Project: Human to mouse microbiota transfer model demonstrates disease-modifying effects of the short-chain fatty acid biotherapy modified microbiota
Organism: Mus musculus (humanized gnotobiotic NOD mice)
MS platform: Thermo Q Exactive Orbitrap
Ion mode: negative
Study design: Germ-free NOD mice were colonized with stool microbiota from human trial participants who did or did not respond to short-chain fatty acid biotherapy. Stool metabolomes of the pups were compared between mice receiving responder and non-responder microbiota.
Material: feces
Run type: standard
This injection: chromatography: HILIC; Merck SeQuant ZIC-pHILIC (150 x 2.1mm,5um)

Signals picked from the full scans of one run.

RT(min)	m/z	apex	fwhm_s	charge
5.29	505.991	3.2e4	9	-
5.29	102.990	3.1e4	122	-
5.30	320.897	4.2e4	207	-
5.30	326.851	3.7e4	16	-
5.30	170.101	3.3e4	57	-
5.32	151.056	1.4e5	13	-
5.32	291.895	1.3e5	37	-
5.32	151.063	1.2e5	4	-
5.32	138.027	8.8e4	21	-
5.32	368.869	5.0e4	21	-
5.32	361.871	3.3e4	24	-
5.32	238.889	3.0e4	23	-
5.33	546.823	1.1e5	58	-
5.33	375.868	6.3e4	13	-
5.33	410.825	5.4e4	41	-
5.33	154.948	3.2e4	16	-
5.35	419.873	4.4e4	32	-
5.35	113.036	3.7e4	6	-
5.35	248.895	3.3e4	19	-
5.35	121.041	3.3e4	7	-
5.35	307.109	3.2e4	14	-
5.36	311.892	8.2e4	21	-
5.36	540.814	5.4e4	61	-
5.36	418.841	4.4e4	32	-
5.36	123.988	4.0e4	13	-
5.36	355.188	3.2e4	12	-
5.36	161.900	3.2e4	17	-
5.38	169.929	4.4e4	51	-
5.38	389.875	3.3e4	20	-
5.38	712.746	3.3e4	14	-
5.38	269.212	3.0e4	26	-
5.38	450.816	2.9e4	22	-
5.40	523.939	3.7e4	36	-
5.40	336.900	3.6e4	22	-
5.40	329.883	3.5e4	58	-
5.40	190.944	2.9e4	13	-
5.41	132.045	7.0e4	22	-
5.41	417.855	5.6e4	22	-
5.41	371.872	3.1e4	46	-
5.43	93.019	1.2e5	15	-
5.43	734.733	3.6e4	64	-
5.43	298.190	3.0e4	19	-
5.44	95.980	1.0e5	125	-
5.44	246.930	5.0e4	42	-
5.44	505.991	3.1e4	66	-
5.44	353.888	2.9e4	38	-
5.49	408.854	5.3e4	55	-
5.49	556.794	3.1e4	28	-
5.49	356.001	2.9e4	52	-
5.54	122.033	3.8e4	31	-
5.56	101.981	1.4e5	103	-
5.60	149.024	7.4e4	27	-
5.62	113.024	2.9e4	42	-
5.70	91.015	4.2e4	23	-
5.70	125.024	2.9e4	24	-
5.73	91.026	7.4e4	20	-
5.73	182.995	4.2e4	26	-
5.73	123.045	3.7e4	30	-
5.80	93.001	8.1e4	37	-
5.83	91.030	5.1e4	16	-
5.83	132.057	4.6e4	11	-
5.83	611.955	3.4e4	85	-
5.85	91.016	5.5e4	13	-
5.88	91.032	5.0e4	6	-
5.91	223.798	3.8e4	33	-
5.96	221.801	3.4e4	35	-
5.96	154.942	3.2e4	61	-
5.98	216.830	3.4e4	32	-
5.99	95.980	9.2e4	11	-
5.99	214.833	8.0e4	35	-
6.01	107.934	3.6e4	50	-
6.02	139.007	6.1e4	98	-
6.04	212.835	6.5e4	39	-
6.09	132.057	1.4e5	4	-
6.09	145.052	8.4e4	5	-
6.09	163.062	8.4e4	5	-
6.09	136.052	8.3e4	6	-
6.09	120.057	6.8e4	6	-
6.09	123.056	6.6e4	4	-
6.09	124.052	4.6e4	4	-
6.09	133.052	4.3e4	6	-
6.09	118.041	4.1e4	15	-
6.09	134.036	4.0e4	3	-
6.09	121.041	2.8e4	9	-
6.12	96.977	7.4e4	134	-
6.12	372.878	4.1e4	40	-
6.26	225.040	6.2e4	36	-
6.30	288.897	4.3e4	39	-
6.31	466.851	2.9e4	22	-
6.33	132.057	9.8e4	4	-
6.33	145.052	9.6e4	4	-
6.33	111.056	8.4e4	4	-
6.33	136.052	7.6e4	5	-
6.33	138.067	7.0e4	4	-
6.33	163.062	6.6e4	4	-
6.33	91.030	6.2e4	28	-
6.33	150.067	5.9e4	5	-
6.33	133.052	4.4e4	10	-
6.33	386.182	3.8e4	33	-
6.33	105.046	3.6e4	8	-
6.33	147.067	3.4e4	11	-
6.38	110.025	5.6e4	40	-
6.41	386.237	3.9e4	30	-
6.42	135.971	7.4e4	44	-
6.42	557.293	3.2e4	29	-
6.42	377.159	2.9e4	44	-
6.44	99.020	4.5e4	22	-
6.46	473.310	1.4e5	44	1
6.46	97.041	5.2e4	17	-
6.46	148.052	3.4e4	20	-
6.46	783.459	3.0e4	38	-
6.49	95.980	1.2e5	30	-
6.49	761.477	8.4e4	38	-
6.49	193.050	3.4e4	25	-
6.50	679.502	1.1e5	40	-
6.50	173.082	3.1e4	22	-
6.52	141.019	3.1e4	19	-
6.54	303.087	8.4e4	22	1
6.54	269.249	3.2e4	35	-
6.55	130.931	9.5e4	40	-
6.55	121.014	5.2e4	12	-
6.55	532.258	4.5e4	24	-
6.55	121.037	4.2e4	15	-
6.55	762.479	4.1e4	29	-
6.57	699.478	5.9e4	43	1
6.57	140.072	3.8e4	27	-
6.58	229.935	4.3e4	101	-
6.60	99.054	3.9e4	6	-
6.62	185.082	4.3e4	12	-
6.62	237.111	2.9e4	34	-
6.66	170.082	2.9e4	18	-
6.68	238.128	7.5e4	37	-
6.70	490.306	6.7e4	64	-
6.70	715.472	5.7e4	88	1
6.71	108.996	9.2e4	34	-
6.71	714.476	5.4e4	43	-
6.71	246.942	3.5e4	32	-
6.71	435.847	3.2e4	22	-
6.71	225.124	3.0e4	22	-
6.76	143.071	1.4e5	8	-
6.76	159.102	9.3e4	8	-
6.76	233.103	6.3e4	10	-
6.76	204.124	5.2e4	8	-
6.76	224.166	3.4e4	7	-
6.76	162.903	3.4e4	18	-
6.77	533.253	1.3e5	109	1
6.77	226.108	1.2e5	7	-
6.77	157.051	1.2e5	13	-
6.77	125.024	8.9e4	6	-
6.77	192.053	6.7e4	7	-
6.77	495.292	6.6e4	31	-
6.77	273.034	4.8e4	6	-
6.77	282.252	3.9e4	7	-
6.77	282.911	3.4e4	98	-
6.77	237.092	3.2e4	10	-
6.79	531.255	1.2e5	96	-
6.79	171.066	1.1e5	40	-
6.79	145.983	7.6e4	12	-
6.79	261.137	6.8e4	24	-
6.79	366.844	6.4e4	14	-
6.79	185.045	6.1e4	8	-
6.79	211.061	5.2e4	11	-
6.79	295.907	4.3e4	31	-
6.79	227.092	3.5e4	15	-
6.80	154.087	1.2e5	67	-
6.80	165.997	1.0e5	7	-
6.80	117.056	8.4e4	8	-
6.80	483.946	6.7e4	12	-
6.80	152.072	6.5e4	14	-
6.80	222.158	6.5e4	22	-
6.80	100.045	5.6e4	5	-
6.80	85.029	4.0e4	14	-
6.80	249.149	3.7e4	6	-
6.80	478.839	3.6e4	22	-
6.80	277.181	3.6e4	23	-
6.80	133.066	3.5e4	7	-
6.80	261.150	3.5e4	19	-
6.80	127.040	3.1e4	10	-
6.82	111.009	9.7e4	9	-
6.82	107.036	6.2e4	8	-
6.82	144.045	5.4e4	6	-
6.82	334.876	5.1e4	7	-
6.82	392.855	4.8e4	10	-
6.82	156.066	4.2e4	12	-
6.82	188.931	4.0e4	11	-
6.82	138.987	3.9e4	14	-
6.82	297.244	3.8e4	17	-
6.82	92.065	3.6e4	13	-
6.82	295.182	3.3e4	27	-
6.82	269.212	2.9e4	22	-
6.84	205.035	1.1e5	9	-
6.84	134.973	4.4e4	23	-
6.84	124.001	4.0e4	34	-
6.85	99.056	1.3e5	15	-
6.85	99.032	1.0e5	7	-
6.85	99.036	8.5e4	15	-
6.87	285.041	4.6e4	8	-
6.87	372.878	3.8e4	9	-
6.87	246.942	3.1e4	77	-
6.87	386.182	3.0e4	6	-
6.88	417.975	7.7e4	81	-
6.88	188.948	3.1e4	8	-
6.88	118.952	3.1e4	41	-
6.93	99.058	9.0e4	10	-
6.93	640.777	3.7e4	55	-
6.95	336.899	4.0e4	9	-
6.96	408.854	8.1e4	15	-
6.98	532.258	4.6e4	13	-
6.98	456.861	3.2e4	42	-
6.98	169.929	2.9e4	65	-
6.99	105.056	8.8e4	8	-
6.99	151.016	6.8e4	8	-
6.99	206.911	3.1e4	21	-
6.99	353.889	2.9e4	14	-
7.02	284.043	3.3e4	18	-
7.04	91.022	1.1e5	15	-
7.04	187.097	4.7e4	12	-
7.04	435.847	3.3e4	30	-
7.07	186.114	9.8e4	11	-
7.07	418.842	3.6e4	22	-
7.09	361.873	4.1e4	5	-
7.10	299.882	3.4e4	26	-
7.10	123.989	3.0e4	22	-
7.12	151.030	1.3e5	18	-
7.12	93.034	8.2e4	15	-
7.12	275.053	4.9e4	12	-
7.12	227.092	4.1e4	28	-
7.12	154.942	3.7e4	23	-
7.13	373.884	5.6e4	6	-
7.13	288.897	4.1e4	14	-
7.15	458.829	6.6e4	24	-
7.15	250.921	2.9e4	30	-
7.17	131.035	8.5e4	25	-
7.17	132.057	7.5e4	8	-
7.17	238.913	6.1e4	10	-
7.17	120.057	2.9e4	27	-
7.17	294.921	2.8e4	18	-
7.18	101.981	1.4e5	73	-
7.18	652.788	4.6e4	52	-
7.20	87.045	1.4e5	7	-
7.20	142.051	4.8e4	54	-
7.20	223.798	3.8e4	21	-
7.20	372.859	3.5e4	15	-
7.20	421.851	2.8e4	11	-
7.21	230.936	3.9e4	14	-
7.21	818.711	3.1e4	59	-
7.23	319.082	3.5e4	23	-
7.23	353.889	3.0e4	7	-
7.24	185.963	3.8e4	70	-
7.24	450.816	3.4e4	9	-
7.26	124.991	1.4e5	11	-
7.29	91.022	8.4e4	79	-
7.31	100.992	3.1e4	10	-
7.31	668.765	2.8e4	51	-
7.34	273.917	3.5e4	54	-
7.34	218.029	3.2e4	9	-
7.36	351.105	3.6e4	8	-
7.37	121.066	3.7e4	15	-
7.39	226.032	8.5e4	14	-
7.39	149.034	7.3e4	16	-
7.39	249.035	6.1e4	16	-
7.42	355.873	7.3e4	76	-
7.42	103.055	6.2e4	12	-
7.42	145.087	3.3e4	35	-
7.43	298.692	3.9e4	29	-
7.47	135.045	1.3e5	17	-
7.47	646.778	3.7e4	43	-
7.47	248.973	3.1e4	113	-
7.48	425.844	3.2e4	48	-
7.55	170.102	3.5e4	72	-
7.56	298.190	8.6e4	71	-
7.56	534.815	2.9e4	5	-
7.58	145.051	1.3e5	4	-
7.58	163.062	1.1e5	6	-
7.58	131.036	8.1e4	5	-
7.58	159.066	7.5e4	28	-
7.58	147.066	7.2e4	15	-
7.58	124.052	6.1e4	6	-
7.58	111.056	3.7e4	10	-
7.58	113.036	3.1e4	52	-
7.59	372.859	3.0e4	18	-
7.63	367.881	1.3e5	75	-
7.64	597.386	5.9e4	88	-
7.64	478.835	3.3e4	16	-
7.64	131.071	2.9e4	30	-
7.67	824.724	8.0e4	76	-
7.72	364.873	9.5e4	35	-
7.74	291.895	1.3e5	74	-
7.74	718.759	5.9e4	80	-
7.74	450.842	4.7e4	39	-
7.75	132.031	3.5e4	17	-
7.77	375.869	5.2e4	35	-
7.77	712.746	2.9e4	48	-
7.79	840.698	4.7e4	64	-
7.80	361.870	3.5e4	31	-
7.82	132.057	7.9e4	7	-
7.82	170.997	5.6e4	32	-
7.82	120.057	3.7e4	5	-
7.83	107.036	1.1e5	7	-
7.83	109.041	9.7e4	4	-
7.83	311.892	8.9e4	36	-
7.83	163.062	6.5e4	7	-
7.85	344.877	1.1e5	68	-
7.85	946.660	2.9e4	51	-
7.87	417.856	6.5e4	38	-
7.87	734.733	4.1e4	72	-
7.87	308.884	3.1e4	29	-
7.87	341.869	2.9e4	30	-
7.87	299.882	2.9e4	36	-
7.88	397.860	8.3e4	38	-
7.88	405.846	4.2e4	14	-
7.88	930.686	3.7e4	71	-
7.88	503.824	3.1e4	17	-
7.88	235.954	3.1e4	62	-
7.90	258.909	5.6e4	30	-
7.90	622.754	3.0e4	38	-
7.95	131.036	1.3e5	4	-
7.95	109.041	1.2e5	4	-
7.95	116.928	1.0e5	11	-
7.95	124.051	7.9e4	8	-
7.95	161.046	6.9e4	6	-
7.95	187.061	6.1e4	4	-
7.95	123.056	5.9e4	8	-
7.95	121.041	5.2e4	6	-
7.95	173.046	4.1e4	10	-
7.95	154.948	3.7e4	17	-
7.95	201.077	3.7e4	28	-
7.95	173.082	3.6e4	12	-
7.95	221.030	3.4e4	38	-
7.96	924.673	3.1e4	50	-
8.01	100.992	2.9e4	10	-
8.03	196.910	1.1e5	14	-
8.03	399.910	5.7e4	11	-
8.04	449.884	3.1e4	10	-
8.07	308.962	9.0e4	17	-
8.07	202.998	3.8e4	16	-
8.07	376.065	3.4e4	8	-
8.07	363.916	3.2e4	13	-
8.07	439.947	3.0e4	12	-
8.09	95.980	1.1e5	89	-
8.09	416.962	1.0e5	19	-
8.09	292.988	9.3e4	17	-
8.09	608.964	9.3e4	12	-
8.09	372.973	7.2e4	19	-
8.09	242.990	6.0e4	19	-
8.09	538.891	4.7e4	16	-
8.09	451.934	4.2e4	14	-
8.09	223.001	4.0e4	13	-
8.11	348.954	8.7e4	18	-
8.11	264.998	5.3e4	12	-
8.11	453.002	2.9e4	10	-
8.12	220.999	7.3e4	14	-
8.12	537.287	7.2e4	18	1
8.12	392.937	5.7e4	15	-
8.12	586.982	4.2e4	13	-
8.12	249.004	3.1e4	16	-
8.12	144.971	2.8e4	28	-
8.14	542.992	1.3e5	13	-
8.14	544.907	9.5e4	14	-
8.14	271.006	7.2e4	17	-
8.14	555.982	5.2e4	7	-
8.14	416.059	4.2e4	18	-
8.14	366.955	4.2e4	17	-
8.14	505.920	4.1e4	13	-
8.14	536.976	4.0e4	9	-
8.14	391.026	3.1e4	8	-
8.14	116.072	3.1e4	6	-
8.15	414.926	8.2e4	19	-
8.15	376.970	8.0e4	18	-
8.15	369.046	6.9e4	15	-
8.15	563.085	6.8e4	9	-
8.15	413.010	6.6e4	10	-
8.15	585.067	5.7e4	9	-
8.15	607.050	5.1e4	9	-
8.15	431.012	4.8e4	10	-
8.15	103.015	4.1e4	19	-
8.15	460.952	4.1e4	20	-
8.15	648.954	3.7e4	9	-
8.15	111.020	3.5e4	19	-
8.15	618.381	3.2e4	20	-
8.15	91.040	3.1e4	30	-
8.17	260.992	7.9e4	16	-
8.17	481.019	7.9e4	13	-
8.17	520.890	7.0e4	17	-
8.17	496.986	4.7e4	9	-
8.17	376.129	4.1e4	18	-
8.17	261.137	3.9e4	9	-
8.17	588.896	3.4e4	17	-
8.18	498.900	7.1e4	16	-
8.18	165.072	4.9e4	9	-
8.18	503.959	4.1e4	15	-
8.18	188.931	3.0e4	17	-
8.20	617.377	9.0e4	22	-
8.20	326.963	8.2e4	15	-
8.20	454.918	6.7e4	19	-
8.20	119.035	5.8e4	103	-
8.20	482.934	4.3e4	20	-
8.20	373.224	4.2e4	17	-
8.20	602.949	3.7e4	12	-
8.20	165.096	3.1e4	11	-
